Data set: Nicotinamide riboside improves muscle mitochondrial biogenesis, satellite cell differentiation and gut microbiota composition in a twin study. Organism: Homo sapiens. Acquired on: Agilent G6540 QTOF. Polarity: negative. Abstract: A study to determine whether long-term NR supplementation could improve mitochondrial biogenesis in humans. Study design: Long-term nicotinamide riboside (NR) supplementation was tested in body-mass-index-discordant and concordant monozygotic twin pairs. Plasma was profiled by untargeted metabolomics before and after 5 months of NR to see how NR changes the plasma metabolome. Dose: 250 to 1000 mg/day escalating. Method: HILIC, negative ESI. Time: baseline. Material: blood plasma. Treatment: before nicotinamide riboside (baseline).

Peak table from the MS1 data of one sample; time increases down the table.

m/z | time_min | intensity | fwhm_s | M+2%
312.991 | 3.07 | 8.5e2 | 3 | -
292.989 | 3.07 | 8.3e2 | 9 | -
582.993 | 3.07 | 8.1e2 | 10 | -
464.998 | 3.08 | 1.2e3 | 62 | -
473.000 | 3.08 | 1.1e3 | 8 | -
686.993 | 3.08 | 1.1e3 | 11 | -
113.989 | 3.08 | 1.1e3 | 9 | -
633.000 | 3.08 | 9.4e2 | 18 | -
480.997 | 3.08 | 9.3e2 | 12 | -
478.998 | 3.08 | 9.1e2 | 12 | -
230.989 | 3.08 | 8.5e2 | 21 | -
719.003 | 3.08 | 8.2e2 | 15 | -
526.997 | 3.09 | 9.2e2 | 29 | -
283.000 | 3.09 | 8.5e2 | 8 | -
581.001 | 3.10 | 1.1e3 | 22 | -
590.996 | 3.10 | 1.0e3 | 4 | -
466.995 | 3.10 | 1.0e3 | 12 | -
539.000 | 3.10 | 9.8e2 | 9 | -
406.994 | 3.10 | 9.7e2 | 9 | -
652.996 | 3.10 | 9.6e2 | 13 | -
338.989 | 3.10 | 8.6e2 | 5 | -
911.016 | 3.10 | 8.1e2 | 7 | -
398.997 | 3.10 | 8.0e2 | 10 | -
348.991 | 3.11 | 9.9e2 | 14 | -
324.990 | 3.11 | 9.2e2 | 8 | -
637.000 | 3.11 | 8.6e2 | 13 | -
677.004 | 3.11 | 8.1e2 | 25 | -
557.004 | 3.11 | 8.1e2 | 6 | -
268.987 | 3.12 | 1.1e3 | 6 | -
372.995 | 3.12 | 1.0e3 | 6 | -
532.996 | 3.12 | 1.0e3 | 61 | -
482.992 | 3.12 | 1.0e3 | 5 | -
601.000 | 3.12 | 9.7e2 | 10 | -
370.995 | 3.12 | 9.1e2 | 6 | -
462.994 | 3.12 | 8.7e2 | 14 | -
751.002 | 3.12 | 8.5e2 | 13 | -
643.001 | 3.12 | 8.4e2 | 10 | -
654.993 | 3.12 | 8.2e2 | 20 | -
675.001 | 3.12 | 8.0e2 | 13 | -
482.997 | 3.13 | 9.2e2 | 6 | -
400.993 | 3.13 | 9.2e2 | 12 | -
356.996 | 3.15 | 8.5e2 | 4 | -
1136.492 | 3.17 | 1.1e3 | 5 | 104
928.594 | 3.18 | 1.0e3 | 2 | -
1390.378 | 3.18 | 8.7e2 | 4 | -
1222.459 | 3.19 | 1.2e3 | 4 | 47
1306.420 | 3.19 | 1.1e3 | 4 | -
382.843 | 3.19 | 1.1e3 | 6 | -
1220.460 | 3.19 | 8.8e2 | 4 | -
466.805 | 3.21 | 1.1e3 | 5 | -
286.853 | 3.24 | 8.8e2 | 2 | -
120.928 | 3.25 | 1.1e3 | 2 | -
194.988 | 3.26 | 1.1e3 | 2 | -
356.992 | 3.26 | 1.1e3 | 4 | -
130.993 | 3.26 | 9.9e2 | 5 | -
458.988 | 3.26 | 9.0e2 | 2 | -
440.994 | 3.26 | 8.3e2 | 6 | -
522.995 | 3.26 | 8.0e2 | 4 | -
189.039 | 3.27 | 1.1e3 | 3 | -
432.998 | 3.27 | 1.1e3 | 7 | -
112.897 | 3.28 | 1.2e3 | 3 | -
1000.079 | 3.28 | 9.9e2 | 4 | -
376.993 | 3.28 | 9.0e2 | 4 | -
1008.070 | 3.28 | 8.8e2 | 3 | -
498.998 | 3.28 | 8.0e2 | 3 | -
630.424 | 3.29 | 9.4e2 | 14 | -
406.995 | 3.35 | 1.3e3 | 45 | -
423.002 | 3.36 | 9.6e2 | 3 | -
258.765 | 3.37 | 1.2e3 | 16 | -
1006.072 | 3.37 | 1.2e3 | 9 | -
660.999 | 3.37 | 1.1e3 | 16 | -
260.761 | 3.37 | 1.0e3 | 9 | -
531.005 | 3.37 | 1.0e3 | 7 | -
706.353 | 3.37 | 1.0e3 | 9 | -
551.000 | 3.37 | 1.0e3 | 7 | -
622.999 | 3.37 | 9.6e2 | 7 | -
466.994 | 3.37 | 9.1e2 | 3 | -
957.980 | 3.37 | 8.9e2 | 6 | -
683.000 | 3.37 | 8.8e2 | 20 | -
317.007 | 3.37 | 8.8e2 | 6 | -
825.013 | 3.37 | 8.4e2 | 4 | -
548.997 | 3.37 | 8.3e2 | 9 | -
729.004 | 3.37 | 8.0e2 | 4 | -
556.492 | 3.38 | 1.2e3 | 9 | -
334.693 | 3.38 | 1.2e3 | 15 | -
508.997 | 3.38 | 1.2e3 | 9 | -
543.002 | 3.38 | 1.2e3 | 7 | -
1008.076 | 3.38 | 1.1e3 | 4 | -
422.995 | 3.38 | 1.1e3 | 7 | -
566.998 | 3.38 | 1.1e3 | 18 | -
621.001 | 3.38 | 1.1e3 | 11 | -
587.004 | 3.38 | 1.0e3 | 10 | -
412.994 | 3.38 | 1.0e3 | 20 | -
691.001 | 3.38 | 9.9e2 | 17 | -
304.987 | 3.38 | 9.9e2 | 5 | -
547.000 | 3.38 | 9.5e2 | 9 | -
777.003 | 3.38 | 9.3e2 | 5 | -
250.993 | 3.38 | 9.2e2 | 19 | -
604.999 | 3.38 | 9.1e2 | 9 | -
482.558 | 3.38 | 9.0e2 | 14 | -
